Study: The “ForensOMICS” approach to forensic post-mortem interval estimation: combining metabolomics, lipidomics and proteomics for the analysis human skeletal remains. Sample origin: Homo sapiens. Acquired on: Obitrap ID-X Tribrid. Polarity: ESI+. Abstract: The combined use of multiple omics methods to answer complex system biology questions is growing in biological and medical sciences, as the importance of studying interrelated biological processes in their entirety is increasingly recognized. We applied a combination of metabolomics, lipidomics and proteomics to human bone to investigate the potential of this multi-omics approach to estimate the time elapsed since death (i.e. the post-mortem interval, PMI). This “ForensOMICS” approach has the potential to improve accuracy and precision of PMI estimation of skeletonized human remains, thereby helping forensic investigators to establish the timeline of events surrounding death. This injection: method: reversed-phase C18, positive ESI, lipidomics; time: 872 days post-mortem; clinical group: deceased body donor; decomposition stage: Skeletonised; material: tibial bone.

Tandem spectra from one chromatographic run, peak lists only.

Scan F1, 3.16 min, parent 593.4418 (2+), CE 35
MZ = 133.0856 147.3580 147.3677 173.4545 173.4639 177.1118 199.1251 221.1382 696.4338 784.4962
Int. = 100 28 15 27 38 49 13 42 19 14

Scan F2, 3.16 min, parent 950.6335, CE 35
MZ = 95.0853 107.0853 133.0856 203.1065 210.0850 259.1689 587.4658 603.4601 620.3007 639.4174
Int. = 4 5 5 12 5 100 7 13 4 5

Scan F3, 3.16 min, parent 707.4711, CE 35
MZ = 89.0599 184.0735 225.1101 451.2311 461.2521 505.3526 519.3681 547.8850 577.3715 591.3878
Int. = 43 36 51 66 73 61 100 32 63 70

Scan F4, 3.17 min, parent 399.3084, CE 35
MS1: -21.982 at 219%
MZ = 71.0854 101.0593 129.0545 152.0960 208.7856 210.1936 284.2531 300.8333 376.9494 399.3086
Int. = 4 5 4 4 4 5 4 4 4 100

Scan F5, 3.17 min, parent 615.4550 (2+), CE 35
MZ = 117.0908 133.0856 173.4570 173.4660 175.0962 177.1118 199.1253 221.1382 341.3406 740.4623
Int. = 15 100 66 15 11 44 16 16 10 10

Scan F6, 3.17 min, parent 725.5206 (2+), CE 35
MZ = 133.0856 173.4568 177.1120 199.1253 221.1381 227.1277 341.3416 385.3677 680.5092 725.5229
Int. = 100 33 58 21 32 17 17 20 18 17

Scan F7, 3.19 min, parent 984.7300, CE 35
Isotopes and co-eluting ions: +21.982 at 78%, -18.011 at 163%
MZ = 105.0698 109.1009 159.1168 351.9295 441.3099 662.3457 689.4993 783.0651 952.9194 984.7154
Int. = 6 7 6 6 6 6 6 7 10 100

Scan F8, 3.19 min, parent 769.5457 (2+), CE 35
MZ = 133.0856 173.4533 173.4627 177.1119 199.1248 221.1382 265.1634 309.1910 341.3414 397.2446
Int. = 100 19 88 44 15 19 11 12 19 14

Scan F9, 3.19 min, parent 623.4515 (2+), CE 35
MZ = 133.0856 147.3402 147.3503 147.3598 147.3698 147.3796 173.4636 177.1123 221.1379 432.1869
Int. = 100 27 35 52 20 19 84 32 20 20

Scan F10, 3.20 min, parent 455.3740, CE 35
MZ = 74.8893 186.8611 270.0459 333.0059
Int. = 78 75 81 100

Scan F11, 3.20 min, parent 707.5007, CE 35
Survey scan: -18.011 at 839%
MZ = 89.0600 133.0859 133.1777 139.8775 451.2328 577.3704 620.1765 647.4144 692.1146 707.4968
Int. = 3 3 2 2 2 5 2 2 2 100

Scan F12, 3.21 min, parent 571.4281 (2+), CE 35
MZ = 117.0907 133.0857 155.0989 173.4549 173.4647 177.1120 199.1251 221.1381 547.3303 874.0107
Int. = 11 100 12 43 45 40 16 26 11 10

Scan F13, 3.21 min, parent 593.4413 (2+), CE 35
MZ = 117.0908 133.0857 173.4575 173.4668 177.1120 199.1251 221.1382 227.0344 353.9430 379.9257
Int. = 8 49 100 14 25 13 7 6 6 6

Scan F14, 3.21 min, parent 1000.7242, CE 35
MZ = 109.1009 293.2105 339.1568 374.1306 399.7950 437.0412 465.3607 688.4816 912.6246 1000.7117
Int. = 6 5 4 4 4 4 4 4 8 100

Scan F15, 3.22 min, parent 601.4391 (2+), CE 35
MZ = 117.0907 133.0857 173.4541 173.4635 177.1120 199.1248 221.1382 251.4879 345.7269 370.6182
Int. = 20 100 27 73 50 15 21 13 14 17

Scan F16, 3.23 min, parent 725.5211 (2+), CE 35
MZ = 133.0857 173.4578 177.1120 221.1380 227.1276 398.2542 453.2484 483.3680 521.3836 691.4796
Int. = 100 67 39 18 46 16 41 20 20 21

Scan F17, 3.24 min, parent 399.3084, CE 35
MZ = 65.0271 92.1274 101.0596 129.0543 200.1653 265.2712 313.7823 337.7497 354.3682 399.3085
Int. = 6 6 5 6 6 5 5 5 5 100

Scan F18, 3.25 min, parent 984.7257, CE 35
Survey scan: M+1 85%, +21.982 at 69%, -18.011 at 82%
MZ = 105.0699 109.1007 131.0853 135.1167 139.9571 144.0336 245.8283 506.7261 572.8962 984.7151
Int. = 5 6 5 4 5 4 5 5 5 100

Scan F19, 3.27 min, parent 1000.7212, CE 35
MZ = 119.0853 181.0686 212.1227 483.0309 500.9087 506.9404 684.4615 912.6241 982.7001 1000.7109
Int. = 4 3 3 4 5 5 4 14 7 100

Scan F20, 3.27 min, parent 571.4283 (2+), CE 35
MZ = 133.0857 173.4608 177.1119 199.1247 221.1382 243.1512 635.3840 679.4098 696.4390 740.4606
Int. = 85 100 35 21 23 14 11 14 12 13

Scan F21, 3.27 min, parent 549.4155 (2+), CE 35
MZ = 117.0908 133.0856 173.4590 177.1119 199.1248 221.1381 265.1648 406.2483 591.3571 816.6439
Int. = 12 77 100 41 16 29 11 10 11 11

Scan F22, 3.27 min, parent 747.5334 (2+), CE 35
MZ = 133.0856 147.3569 173.4558 173.4654 177.1118 199.1251 221.1380 341.3418 739.5207 960.5928
Int. = 100 28 42 28 60 17 41 23 17 17

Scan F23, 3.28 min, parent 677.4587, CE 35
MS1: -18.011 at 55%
MZ = 227.1273 313.2725 314.2758 404.2356 421.2181 484.3732 489.3527 505.3450 590.4803 677.4561
Int. = 4 4 2 2 4 2 3 3 4 100

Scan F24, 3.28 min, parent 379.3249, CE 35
MZ = 65.0506 70.0646 112.8629 126.8694 216.1425 221.8396 339.9414 357.2991 367.6869 370.3540
Int. = 97 79 93 100 88 90 82 93 94 78

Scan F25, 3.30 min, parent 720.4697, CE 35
MZ = 89.0600 133.0867 184.0743
Int. = 49 34 100

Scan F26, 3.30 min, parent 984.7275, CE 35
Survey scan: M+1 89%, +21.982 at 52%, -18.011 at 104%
MZ = 109.1010 256.1537 371.3566 513.3354 686.4683 688.4808 754.0410 779.8212 928.4570 984.7158
Int. = 7 4 5 4 7 5 5 5 4 100

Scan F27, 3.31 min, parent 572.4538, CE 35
MZ = 87.0438 89.0595 133.0856 162.9027 177.1116 320.7176 323.9391 331.2338 446.9551
Int. = 32 100 53 28 40 28 30 28 27

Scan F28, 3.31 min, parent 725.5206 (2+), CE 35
MZ = 133.0856 173.4606 177.1120 221.1383 341.3416 353.2155 385.3694 671.2989 718.7166 725.5201
Int. = 58 100 40 14 17 10 10 9 9 11

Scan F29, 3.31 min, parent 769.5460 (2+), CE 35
MZ = 133.0856 173.4609 177.1117 283.2691 291.7909 301.7892 336.5678 718.6473 796.0317 1429.8108
Int. = 43 100 22 9 9 10 10 8 9 9

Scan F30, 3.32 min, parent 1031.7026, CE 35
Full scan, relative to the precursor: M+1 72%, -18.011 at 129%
MZ = 115.0333 274.0836 771.5023 943.6099 1031.6991
Int. = 5 10 13 18 100

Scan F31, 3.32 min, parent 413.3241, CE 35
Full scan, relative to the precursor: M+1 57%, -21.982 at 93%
MZ = 67.5338 86.7568 87.8210 89.9702 105.8435 109.1628 127.8238 173.4583 413.3241
Int. = 3 3 3 3 3 3 3 28 100

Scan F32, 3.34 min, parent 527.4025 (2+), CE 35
MZ = 133.0856 147.3560 173.4591 177.1118 199.1248 221.1379 384.2351 384.7377 510.4073 652.4074
Int. = 100 15 32 60 17 34 14 13 15 11

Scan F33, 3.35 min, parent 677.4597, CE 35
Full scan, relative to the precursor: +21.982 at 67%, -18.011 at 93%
MZ = 81.0698 162.9931 227.1275 278.0754 313.2735 314.2774 468.3716 558.9831 664.4383 677.4584
Int. = 5 4 8 3 3 5 4 3 4 100

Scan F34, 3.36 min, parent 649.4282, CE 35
MZ = 87.0439 89.0597 196.7918 272.8822 408.8031 463.3154 476.4064 533.5035 619.6255 631.4930
Int. = 56 100 48 55 49 71 57 50 63 71

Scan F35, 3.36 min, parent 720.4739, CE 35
MZ = 87.0443 89.0601 125.0970 133.0863 164.1311 177.1135 184.0745 186.7804 473.0450 720.4823
Int. = 5 18 5 10 5 7 15 5 6 100

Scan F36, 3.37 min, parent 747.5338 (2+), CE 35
MZ = 133.0856 173.4545 173.4640 177.1118 231.7540 341.3410 552.5244 739.5240 1167.2419 1253.1416
Int. = 100 64 97 42 21 22 23 37 21 21

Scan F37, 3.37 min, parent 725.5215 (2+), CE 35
MZ = 133.0857 147.3396 147.3507 147.3605 147.3703 173.4585 177.1119 218.6489 297.3145 725.5192
Int. = 100 16 27 45 16 96 44 16 18 16

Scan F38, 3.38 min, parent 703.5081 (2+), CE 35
MZ = 133.0857 173.4538 173.4629 177.1120 199.1245 221.1383 341.3416 686.5125 695.4933 1257.8972
Int. = 100 14 46 51 10 23 14 12 14 10

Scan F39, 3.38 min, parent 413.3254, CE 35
MZ = 70.0650 110.9925 124.0787 130.0860 413.3236
Int. = 35 19 17 47 100

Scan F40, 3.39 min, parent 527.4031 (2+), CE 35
MZ = 133.0856 147.3529 147.3634 173.4562 177.1120 221.1382 229.1431 339.2896 493.3889 510.4085
Int. = 100 23 25 39 50 21 49 58 59 22

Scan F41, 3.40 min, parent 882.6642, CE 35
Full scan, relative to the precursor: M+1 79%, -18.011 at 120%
MZ = 95.0853 109.1010 119.0852 133.0858 151.1116 227.1278 275.2003 283.2628 293.2108 491.3728
Int. = 80 73 73 99 89 100 78 88 99 75

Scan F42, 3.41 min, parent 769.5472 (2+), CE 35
MZ = 133.0857 147.3515 147.3610 147.3714 173.4593 177.1119 199.1248 221.1380 341.3409 769.5479
Int. = 100 15 14 13 53 49 20 25 20 25

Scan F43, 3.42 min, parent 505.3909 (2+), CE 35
MZ = 133.0857 173.4581 177.1120 199.1253 221.1383 362.2227 362.7243 503.3071 547.3331 591.3576
Int. = 100 37 48 19 35 24 10 12 15 15

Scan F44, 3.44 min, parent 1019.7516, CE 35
MZ = 105.0699 116.0580 133.0858 299.3376 322.9016 352.3469 353.2287 601.8768 808.6133
Int. = 46 41 100 67 76 67 84 77 76

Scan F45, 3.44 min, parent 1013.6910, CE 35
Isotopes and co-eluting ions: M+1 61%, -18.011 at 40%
MZ = 109.1008 145.1009 163.9944 307.7740 341.3050 475.3502 913.8498 925.5994 977.4252 1013.6876
Int. = 3 2 2 2 2 2 3 4 3 100

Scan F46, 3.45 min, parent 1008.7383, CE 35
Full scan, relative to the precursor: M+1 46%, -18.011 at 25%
MZ = 105.0695 109.1009 119.0853 121.1010 133.0855 277.2163 319.0602 514.8506 774.5440 795.1617
Int. = 71 100 67 76 78 64 69 73 67 70

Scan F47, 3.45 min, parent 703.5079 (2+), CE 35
MZ = 133.0856 173.4608 177.1119 178.1160 221.1375 265.1637 341.3413 715.5828 1025.6765 1171.8253
Int. = 100 96 56 11 13 15 11 10 10 11

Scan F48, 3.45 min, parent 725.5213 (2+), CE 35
MZ = 133.0857 155.0987 173.4597 177.1120 199.1244 221.1384 265.1649 341.3418 515.6987 1124.8248
Int. = 98 9 100 41 10 23 9 13 9 8

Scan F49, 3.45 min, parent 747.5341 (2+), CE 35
MZ = 133.0857 147.3563 173.4603 177.1119 184.0733 199.1251 221.1379 265.1642 341.3412 353.2171
Int. = 100 17 39 52 12 10 22 10 12 11

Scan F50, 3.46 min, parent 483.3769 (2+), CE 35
MZ = 133.0857 173.4615 177.1119 199.1253 221.1384 283.1748 340.2095 466.3826 503.3062 547.3323
Int. = 100 33 51 19 23 23 26 21 13 15

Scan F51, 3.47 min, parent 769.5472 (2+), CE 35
MZ = 133.0857 173.4609 177.1120 221.1384 229.6518 341.3419 385.3674 769.5468 1213.8827 1256.9020
Int. = 90 100 53 24 15 17 12 21 10 11

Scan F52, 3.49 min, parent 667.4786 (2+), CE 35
MZ = 133.0857 147.3491 147.3591 173.4560 173.4655 177.1119 221.1381 313.3102 615.4997 632.4957
Int. = 100 13 26 33 16 52 18 18 15 40

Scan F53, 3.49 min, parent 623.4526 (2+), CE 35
MZ = 117.0908 133.0856 173.4545 173.4638 177.1118 184.0733 199.1248 221.1382 723.4359 964.7090
Int. = 12 100 21 39 36 12 15 23 9 15

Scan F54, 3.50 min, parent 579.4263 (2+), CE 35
MZ = 117.0908 131.0700 133.0856 173.4550 173.4646 177.1119 199.1250 221.1382 309.1912 313.3101
Int. = 10 11 100 23 26 46 16 34 12 11

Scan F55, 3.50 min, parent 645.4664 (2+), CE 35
MZ = 117.0908 133.0857 147.3587 173.4546 173.4642 177.1120 221.1382 265.1648 373.2221 467.3730
Int. = 22 100 31 25 38 41 32 14 15 21

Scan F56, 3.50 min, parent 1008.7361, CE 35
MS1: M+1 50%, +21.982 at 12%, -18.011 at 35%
MZ = 133.0857 135.8483 177.1117 289.1807 292.7656 345.3022 588.8623 614.4856 629.8619 992.7134
Int. = 100 35 62 37 39 44 37 46 40 47

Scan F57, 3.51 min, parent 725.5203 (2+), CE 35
MZ = 133.0856 173.4605 175.0961 177.1119 199.1258 221.1380 341.3410 353.2166 725.5229 1048.6455
Int. = 100 53 12 66 13 32 19 17 21 12

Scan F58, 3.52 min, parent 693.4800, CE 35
MZ = 89.0594 89.8875 91.1117 123.9060 133.0857 225.0797 334.7586 340.2983 397.0311 693.4725
Int. = 13 6 7 6 8 6 6 6 6 100

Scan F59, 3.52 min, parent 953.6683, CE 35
MZ = 105.9622 105.9659 133.0856 403.7970 412.2068 539.8836 588.4779 865.5785 888.8716 953.6730
Int. = 2 2 4 2 1 1 2 3 2 100

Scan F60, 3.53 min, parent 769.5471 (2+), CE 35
MZ = 133.0856 147.3551 173.4543 173.4640 177.1120 221.1380 341.3412 385.3684 761.5338 769.5383
Int. = 100 16 12 18 51 22 15 14 14 14
